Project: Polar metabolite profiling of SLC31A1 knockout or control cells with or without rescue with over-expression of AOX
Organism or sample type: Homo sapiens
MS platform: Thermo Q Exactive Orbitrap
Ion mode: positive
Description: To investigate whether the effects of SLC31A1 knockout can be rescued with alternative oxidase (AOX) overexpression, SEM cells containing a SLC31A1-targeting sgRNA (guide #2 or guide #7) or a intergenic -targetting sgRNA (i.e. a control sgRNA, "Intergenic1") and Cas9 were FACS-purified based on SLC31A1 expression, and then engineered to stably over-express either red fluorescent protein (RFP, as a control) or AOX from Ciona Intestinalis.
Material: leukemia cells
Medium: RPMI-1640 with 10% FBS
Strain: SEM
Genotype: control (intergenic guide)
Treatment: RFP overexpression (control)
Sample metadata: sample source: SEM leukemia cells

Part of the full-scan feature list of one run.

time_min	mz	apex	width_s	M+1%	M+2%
8.53	510.145	8.1e4	13	-	-
8.53	542.172	6.5e4	12	-	-
8.53	80.049	6.2e4	13	-	-
8.53	339.102	5.3e4	6	-	-
8.53	74.023	5.0e4	7	-	-
8.53	140.034	4.6e4	7	-	-
8.56	444.378	5.5e4	15	-	-
8.56	452.320	5.4e4	19	-	-
8.56	371.314	4.9e4	10	-	-
8.58	294.109	2.6e5	10	-	-
8.58	367.037	1.5e5	18	-	-
8.58	290.134	1.3e5	18	-	-
8.58	371.040	1.1e5	15	-	-
8.58	375.197	9.0e4	15	-	-
8.58	368.117	8.8e4	25	-	-
8.58	688.107	8.4e4	6	-	-
8.58	136.022	7.2e4	27	-	-
8.58	358.071	5.7e4	10	-	-
8.58	138.091	4.8e4	28	-	-
8.61	110.071	2.9e5	27	-	-
8.61	463.088	2.2e5	12	-	-
8.61	175.072	1.6e5	12	-	-
8.61	98.984	1.2e5	9	-	-
8.61	432.142	7.5e4	9	-	-
8.61	526.140	7.1e4	7	-	-
8.61	75.055	3.8e4	16	-	-
8.63	251.124	2.7e5	10	-	-
8.63	133.074	1.3e5	12	-	-
8.63	284.106	1.1e5	6	-	-
8.63	365.070	1.1e5	13	-	-
8.63	195.088	5.8e4	33	-	-
8.63	538.140	5.7e4	15	-	-
8.63	138.066	4.8e4	10	-	-
8.63	384.092	4.8e4	9	-	-
8.66	71.073	1.1e5	13	-	-
8.66	150.027	5.4e4	21	-	-
8.66	500.161	5.3e4	13	-	-
8.68	259.107	3.1e5	15	-	-
8.68	442.128	2.4e5	6	-	-
8.68	164.091	1.9e5	27	-	-
